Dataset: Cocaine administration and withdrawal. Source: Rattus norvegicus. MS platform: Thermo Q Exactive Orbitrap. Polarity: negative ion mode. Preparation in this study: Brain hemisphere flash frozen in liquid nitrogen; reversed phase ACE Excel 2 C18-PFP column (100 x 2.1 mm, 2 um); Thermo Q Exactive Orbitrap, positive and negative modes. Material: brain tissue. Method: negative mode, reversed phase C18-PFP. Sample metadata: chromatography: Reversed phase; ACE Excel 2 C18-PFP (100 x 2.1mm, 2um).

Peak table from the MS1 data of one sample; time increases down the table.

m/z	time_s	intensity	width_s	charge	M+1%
877.1	300	1.4e4	4	1	43
844.1	300	1.3e4	2	-	-
804.7	300	1.1e4	2	-	-
899.1	300	9.7e3	2	1	42
802.0	300	9.6e3	2	-	-
594.7	300	8.3e3	4	-	-
757.3	300	7.7e3	3	-	-
952.5	300	7.1e3	3	-	-
868.7	300	7.0e3	3	-	-
867.5	300	6.8e3	3	-	-
834.9	300	6.7e3	5	-	-
443.3	300	6.3e3	6	-	-
845.7	300	5.6e3	4	-	-
829.3	300	5.5e3	4	-	-
444.2	301	2.4e4	4	-	-
510.4	301	2.2e4	2	-	-
981.0	301	1.0e4	4	1	40
815.4	301	3.2e4	1	1	72
453.3	301	2.1e4	3	1	46
915.2	301	1.6e4	2	1	75
906.3	301	8.0e3	4	1	55
574.9	301	7.9e3	3	-	-
840.5	301	7.8e3	5	-	-
901.2	301	7.0e3	2	-	-
506.3	301	6.2e3	4	-	-
376.4	301	5.4e3	3	-	-
257.3	301	3.1e4	2	1	24
239.2	301	1.6e4	2	-	-
921.1	301	1.6e4	2	1	26
292.2	301	1.6e4	3	-	-
217.2	301	1.4e4	1	-	-
539.0	301	1.2e4	2	-	-
831.4	301	1.2e4	2	1	50
429.4	301	1.2e4	2	-	-
513.0	301	1.2e4	2	-	-
355.3	301	1.2e4	2	-	-
557.1	301	6.5e3	4	-	-
944.5	301	6.4e3	3	-	-
700.3	301	6.3e3	2	-	-
303.3	301	5.7e3	6	-	-
786.3	301	5.6e3	3	-	-
447.1	302	3.4e4	2	-	-
285.0	302	3.1e4	2	1	19
313.3	302	1.5e4	6	-	-
211.2	302	1.4e4	3	-	-
596.9	302	9.6e3	4	-	-
619.1	302	9.6e3	2	1	53
531.1	302	9.6e3	2	-	-
752.7	302	9.1e3	3	-	-
215.2	302	8.4e3	3	-	-
861.5	302	7.8e3	3	-	-
532.9	302	7.6e3	4	-	-
553.2	302	7.4e3	3	-	-
540.2	302	7.4e3	2	-	-
859.5	302	6.3e3	5	-	-
984.4	302	6.3e3	4	-	-
600.9	302	5.6e3	3	-	-
449.2	302	3.6e4	1	-	-
299.0	302	3.0e4	2	1	19
235.2	302	2.6e4	3	-	-
227.1	302	2.6e4	2	1	25
341.3	302	2.5e4	2	1	34
334.6	302	1.6e4	4	-	-
151.1	302	8.6e3	2	-	-
943.1	302	7.1e3	4	-	-
127.1	302	6.9e3	2	-	-
870.7	302	6.2e3	4	1	53
881.3	302	6.1e3	2	-	-
504.9	302	5.8e3	3	-	-
511.3	303	8.8e3	4	-	-
889.6	303	7.0e3	3	-	-
637.0	303	6.4e3	3	-	-
886.2	303	6.1e3	3	-	-
559.2	303	6.1e3	2	-	-
665.3	303	5.7e3	5	-	-
607.5	303	2.5e4	2	1	40
250.8	303	1.1e4	3	-	-
418.3	303	9.5e3	3	-	-
989.0	303	6.8e3	3	-	-
684.2	303	5.9e3	3	-	-
289.1	303	5.8e3	2	-	-
312.3	303	5.7e3	4	-	-
941.0	303	6.9e3	3	-	-
458.5	303	6.3e3	4	-	-
386.3	303	6.1e3	4	-	-
791.6	303	5.4e3	3	-	-
229.0	304	1.7e4	8	-	-
353.1	304	1.3e4	3	-	-
206.3	304	1.1e4	2	-	-
294.2	304	1.0e4	2	-	-
505.5	304	1.0e4	2	-	-
441.2	304	8.4e3	5	-	-
358.1	304	8.3e3	3	-	-
973.3	304	7.2e3	3	-	-
486.9	304	6.5e3	3	-	-
484.4	304	6.5e3	3	-	-
936.1	304	6.2e3	5	-	-
770.5	304	5.9e3	4	-	-
947.8	304	5.8e3	5	-	-
194.1	304	3.6e4	2	-	-
